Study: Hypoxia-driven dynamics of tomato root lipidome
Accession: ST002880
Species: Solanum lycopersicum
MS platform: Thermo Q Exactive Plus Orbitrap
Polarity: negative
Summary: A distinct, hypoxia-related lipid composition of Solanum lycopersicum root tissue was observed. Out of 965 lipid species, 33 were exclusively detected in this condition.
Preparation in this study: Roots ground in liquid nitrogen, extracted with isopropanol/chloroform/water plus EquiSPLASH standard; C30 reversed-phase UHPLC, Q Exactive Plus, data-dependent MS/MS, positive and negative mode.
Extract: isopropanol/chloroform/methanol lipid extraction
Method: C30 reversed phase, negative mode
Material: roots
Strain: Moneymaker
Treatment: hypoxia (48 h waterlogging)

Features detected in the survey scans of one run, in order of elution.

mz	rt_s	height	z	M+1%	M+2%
111.0074	223	5.2e4	-	-	-
115.9153	224	1.2e5	-	-	-
244.8485	224	1.1e5	-	-	-
319.8172	224	5.6e4	-	-	-
207.8361	224	5.0e4	-	-	-
217.8651	224	4.9e4	-	-	-
144.9174	227	9.3e4	-	-	-
418.8762	227	8.2e4	1	30	-
202.8568	227	6.0e4	-	-	-
371.8857	228	6.7e4	-	-	-
415.8812	228	5.1e4	-	-	-
163.8963	230	2.3e5	-	-	-
179.8914	230	1.7e5	-	-	-
148.9379	230	1.3e5	-	-	-
115.9154	230	1.2e5	-	-	-
165.8934	230	6.7e4	-	-	-
215.8680	230	6.0e4	-	-	-
135.9013	230	5.6e4	-	-	-
301.9040	231	7.9e4	-	-	-
154.9731	231	7.7e4	-	-	-
101.9286	231	5.0e4	-	-	-
200.8510	233	2.0e5	-	-	-
213.9181	233	1.4e5	-	-	-
193.9307	234	1.1e5	-	-	-
201.8489	234	5.0e4	-	-	-
466.1303	243	8.8e4	1	37	-
339.2330	245	2.7e5	1	21	-
550.1452	245	2.3e5	-	-	-
119.9230	245	1.8e5	-	-	-
115.9151	245	1.5e5	-	-	-
112.9800	245	8.2e4	-	-	-
163.9208	245	7.5e4	-	-	-
489.7881	245	7.5e4	-	-	-
535.1531	245	5.2e4	-	-	-
155.0339	245	5.0e4	-	-	-
115.8779	247	1.2e5	-	-	-
112.9453	247	9.5e4	-	-	-
158.9081	247	8.3e4	-	-	-
383.2231	247	6.4e4	-	-	-
130.9277	248	4.0e5	-	-	-
113.0230	248	1.6e5	-	-	-
116.9681	248	7.2e4	-	-	-
115.9604	250	1.5e5	-	-	-
144.9162	250	1.2e5	-	-	-
144.9796	250	1.0e5	-	-	-
159.0392	250	9.3e4	-	-	-
586.1219	250	5.1e4	-	-	-
115.9153	251	1.8e5	-	-	-
115.9154	251	1.3e5	-	-	-
112.9801	251	9.1e4	-	-	-
383.2595	251	5.8e4	-	-	-
576.0926	251	5.7e4	-	-	-
112.9975	251	5.1e4	-	-	-
158.9804	253	6.7e4	-	-	-
405.2224	255	1.9e5	1	37	-
158.9675	255	1.1e5	-	-	-
534.1502	255	1.0e5	-	-	-
144.9279	255	1.0e5	-	-	-
176.9124	255	8.0e4	-	-	-
159.0398	255	5.9e4	-	-	-
113.0241	255	5.3e4	-	-	-
158.9834	255	4.9e4	-	-	-
158.9813	256	1.2e5	-	-	-
505.1476	256	7.6e4	-	-	-
551.1481	258	8.3e4	-	-	-
596.1506	258	7.2e4	1	54	-
112.9977	258	6.1e4	-	-	-
422.1403	259	3.5e5	1	31	-
377.1426	259	1.7e5	-	-	-
128.9273	259	1.4e5	-	-	-
112.9454	259	1.1e5	-	-	-
144.8661	259	1.1e5	-	-	-
112.9883	259	1.0e5	-	-	-
144.9282	259	9.9e4	-	-	-
158.9098	259	9.8e4	-	-	-
116.9313	259	7.1e4	-	-	-
111.0074	259	5.8e4	-	-	-
115.8793	261	1.5e5	-	-	-
116.9237	261	1.1e5	-	-	-
158.9681	261	1.0e5	-	-	-
158.9689	261	8.8e4	-	-	-
116.8863	261	7.5e4	-	-	-
132.9272	261	5.2e4	-	-	-
132.8727	261	5.0e4	-	-	-
114.9328	264	4.8e5	-	-	-
116.9231	265	6.8e4	-	-	-
115.9151	267	1.4e5	-	-	-
148.9379	268	1.1e5	-	-	-
158.8921	271	5.4e4	-	-	-
116.9229	272	7.3e4	-	-	-
737.3967	274	2.9e5	1	50	14
356.1297	276	5.0e4	-	-	-
115.9593	278	1.2e5	-	-	-
372.1245	279	3.4e5	1	22	-
327.1269	279	2.1e5	1	10	-
116.9236	279	7.5e4	-	-	-
115.9148	280	1.4e5	-	-	-
112.9447	280	9.4e4	-	-	-
158.9669	280	6.6e4	-	-	-
148.9378	282	1.1e5	-	-	-
